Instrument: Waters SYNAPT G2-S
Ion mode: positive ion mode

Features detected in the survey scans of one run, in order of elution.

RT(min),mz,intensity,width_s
0.08,510.683,3.3e2,1
0.12,768.121,2.3e2,2
0.14,82.998,2.3e2,2
0.15,124.026,3.2e2,1
0.16,150.113,2.8e2,1
0.18,428.031,3.0e2,1
0.18,111.092,2.4e2,2
0.19,128.954,3.0e2,2
0.19,183.115,2.9e2,1
0.19,149.023,3.1e2,2
0.21,150.114,2.3e2,1
0.22,171.149,2.4e2,4
0.23,510.689,2.7e2,4
0.23,149.024,2.3e2,5
0.25,111.092,3.5e2,3
0.26,183.113,2.5e2,5
0.29,428.041,3.8e2,2
0.30,140.003,2.2e2,1
0.32,124.024,2.9e2,2
0.32,157.043,2.4e2,1
0.33,149.023,2.7e2,2
0.33,136.062,2.6e2,1
0.33,428.037,4.5e2,3
0.36,171.148,2.8e2,1
0.37,150.112,4.4e2,1
0.37,149.023,2.3e2,1
0.39,194.117,4.0e2,2
0.39,136.062,2.8e2,2
0.40,183.113,3.0e2,1
0.43,124.025,2.5e2,5
0.47,111.092,3.2e2,3
0.48,128.954,2.6e2,2
0.48,124.024,2.4e2,3
0.49,428.041,3.1e2,1
0.49,136.063,3.6e2,2
0.51,183.113,4.1e2,1
0.52,149.024,2.6e2,3
0.53,194.117,4.2e2,4
0.53,150.112,2.8e2,1
0.54,187.126,2.5e2,2
0.56,280.093,3.7e2,2
0.56,124.025,3.2e2,1
0.56,428.034,3.7e2,2
0.57,136.062,3.0e2,2
0.58,171.151,2.4e2,1
0.59,157.043,2.5e2,1
0.59,149.023,2.2e2,1
0.60,428.036,4.2e2,5
0.62,128.954,2.5e2,2
0.64,183.116,2.9e2,1
0.64,157.044,2.3e2,1
0.64,111.092,2.3e2,5
0.70,111.092,2.4e2,1
0.71,124.024,3.7e2,3
0.72,128.954,2.3e2,1
0.74,82.998,3.1e2,1
0.74,171.151,2.2e2,1
0.75,194.120,3.6e2,1
0.77,136.063,3.2e2,1
0.80,149.023,2.7e2,4
0.82,111.092,2.6e2,1
0.82,194.118,4.8e2,1
0.82,183.113,2.2e2,2
0.83,150.113,2.3e2,4
0.85,128.953,2.3e2,5
0.89,149.024,2.8e2,3
0.90,510.690,2.4e2,1
0.93,111.092,2.5e2,2
0.93,157.044,3.3e2,2
0.94,197.129,3.1e2,1
0.94,150.114,2.3e2,3
0.94,171.153,2.7e2,1
0.95,124.024,3.0e2,1
0.99,508.008,2.2e2,2
1.00,128.954,2.6e2,2
1.03,508.002,3.9e2,2
1.04,280.097,5.8e2,2
1.04,140.002,3.0e2,1
1.04,149.023,2.7e2,2
1.05,194.118,4.8e2,6
1.05,450.017,3.1e2,2
1.06,82.998,2.5e2,3
1.06,510.684,2.4e2,2
1.06,157.043,2.3e2,1
1.11,150.114,2.3e2,3
1.12,183.113,2.5e2,1
1.13,136.062,5.8e2,1
1.13,365.106,2.8e2,1
1.14,111.092,2.6e2,2
1.15,508.008,2.8e2,1
1.19,112.980,2.9e2,3
1.20,165.004,2.4e2,2
1.20,150.112,2.7e2,3
1.20,428.037,4.0e2,1
1.20,348.070,3.2e2,4
1.20,121.040,2.6e2,2
1.21,136.062,4.1e2,2
1.23,165.005,3.3e2,1
1.24,194.119,4.8e2,3
1.26,348.070,2.4e2,2
1.27,124.024,2.8e2,3
1.32,165.005,3.7e2,5
1.32,171.152,3.0e2,1
1.34,82.998,2.4e2,1
1.37,183.113,3.1e2,1
1.38,280.099,5.4e2,1
1.38,428.038,3.6e2,3
1.40,128.954,2.6e2,3
1.41,428.035,3.9e2,1
1.41,171.151,3.4e2,1
1.44,124.025,3.7e2,1
1.47,136.063,2.9e2,2
1.48,111.093,2.6e2,1
1.48,183.113,2.2e2,4
1.49,165.004,2.8e2,1
1.53,124.025,3.6e2,1
1.56,82.998,2.6e2,4
1.57,140.002,2.6e2,6
1.58,256.965,3.0e2,3
1.59,136.063,4.1e2,1
1.59,183.113,3.3e2,1
1.60,194.117,4.9e2,1
1.63,124.025,4.0e2,3
1.63,136.063,3.3e2,1
1.65,256.965,3.0e2,2
1.65,194.120,4.2e2,2
1.66,136.062,3.4e2,2
1.66,140.003,2.2e2,1
1.67,128.953,3.8e2,1
1.68,183.113,3.3e2,3
1.68,171.150,3.0e2,1
1.69,150.113,3.4e2,1
1.69,124.026,3.9e2,1
1.69,149.024,2.7e2,2
1.70,256.963,2.2e2,5
1.71,256.968,2.3e2,3
1.71,82.998,3.2e2,5
1.75,136.061,2.8e2,4
1.75,214.952,2.4e2,3
1.77,428.038,4.3e2,1
1.77,111.092,2.9e2,2
1.78,183.113,2.8e2,2
1.79,124.026,3.7e2,1
1.79,140.003,2.4e2,1
1.79,161.096,2.2e2,2
1.80,384.562,2.6e2,1
1.82,82.998,3.6e2,2
1.84,768.126,2.6e2,1
1.85,384.564,3.2e2,1
1.85,136.063,2.5e2,2
1.86,428.039,2.9e2,1
1.87,183.114,3.6e2,1
1.90,150.112,3.0e2,1
1.90,124.024,5.3e2,1
1.91,149.024,2.4e2,1
1.91,256.964,4.4e2,1
1.96,124.026,2.9e2,4
1.97,125.026,2.5e2,2
1.97,150.113,3.7e2,6
1.98,194.117,4.5e2,7
1.98,111.092,2.8e2,3
1.99,428.036,4.3e2,2
2.01,256.966,4.0e2,1
2.02,214.955,2.3e2,1
2.03,136.062,3.4e2,3
2.06,150.112,2.7e2,8
2.07,194.117,4.6e2,4
2.07,183.113,2.7e2,3
2.07,124.025,5.6e2,1
2.08,384.565,2.6e2,2
2.08,149.024,3.3e2,1
2.10,128.954,3.0e2,1
2.10,384.567,2.5e2,2
2.11,82.998,3.7e2,3
2.11,161.098,2.7e2,1
2.13,256.965,4.6e2,4
2.17,140.002,2.7e2,3
2.17,194.118,4.5e2,1
2.19,280.094,5.8e2,1
2.19,183.113,4.3e2,2
2.19,128.954,2.4e2,2
2.20,428.038,3.9e2,1
2.21,171.150,2.6e2,1
2.22,136.062,4.0e2,1
2.22,150.113,2.9e2,1
2.23,428.042,2.3e2,2
2.24,82.998,3.8e2,1
2.24,128.955,3.2e2,2
2.27,214.954,2.2e2,4
2.28,428.036,3.1e2,2
2.28,194.120,2.5e2,2
2.29,157.044,2.3e2,2
2.30,140.003,2.4e2,3
2.30,161.096,2.2e2,2
2.30,183.114,3.3e2,1
2.35,111.092,3.2e2,5
2.38,171.149,2.7e2,1
2.39,150.114,2.5e2,5
2.39,140.003,2.8e2,4
2.40,183.113,3.7e2,1
